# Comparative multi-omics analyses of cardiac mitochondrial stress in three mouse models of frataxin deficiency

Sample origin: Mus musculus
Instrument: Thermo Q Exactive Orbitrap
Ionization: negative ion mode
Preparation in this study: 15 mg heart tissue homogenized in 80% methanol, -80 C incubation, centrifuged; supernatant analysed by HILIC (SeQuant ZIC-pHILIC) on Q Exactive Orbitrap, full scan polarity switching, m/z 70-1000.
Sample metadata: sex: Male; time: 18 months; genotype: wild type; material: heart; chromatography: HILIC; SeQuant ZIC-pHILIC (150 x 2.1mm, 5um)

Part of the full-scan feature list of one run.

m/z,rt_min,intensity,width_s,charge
232.999,6.41,1.5e4,13,-
241.035,6.41,1.4e4,18,-
299.037,6.43,1.1e5,15,-
293.020,6.43,8.4e4,14,-
171.008,6.43,7.2e4,14,-
149.988,6.43,6.5e4,38,-
178.880,6.43,5.8e4,22,-
157.901,6.43,5.8e4,10,-
100.961,6.43,5.2e4,112,-
321.019,6.43,4.1e4,15,-
274.993,6.43,3.8e4,15,-
183.007,6.43,3.2e4,15,-
180.879,6.43,2.5e4,22,-
119.025,6.43,1.9e4,68,-
109.000,6.46,4.0e4,61,-
277.043,6.46,3.1e4,15,-
397.005,6.46,2.6e4,14,-
194.987,6.48,4.8e4,17,-
190.072,6.48,2.7e4,17,-
173.005,6.48,2.4e4,13,-
144.981,6.48,1.7e4,65,-
181.051,6.48,1.6e4,15,-
296.975,6.48,1.5e4,10,-
213.150,6.48,1.3e4,31,-
136.891,6.50,1.1e5,26,-
98.967,6.50,8.4e4,23,-
155.874,6.50,2.8e4,10,-
237.008,6.50,1.9e4,14,-
148.023,6.50,1.5e4,19,-
135.895,6.52,4.5e4,27,-
109.001,6.52,3.7e4,30,-
166.026,6.52,2.1e4,93,-
206.046,6.52,1.6e4,27,-
162.982,6.52,1.5e4,8,-
97.029,6.54,2.1e4,123,-
457.026,6.54,1.6e4,10,-
236.992,6.56,1.6e4,10,-
149.989,6.58,5.4e4,30,-
109.008,6.58,4.7e4,140,-
204.067,6.58,2.3e4,13,-
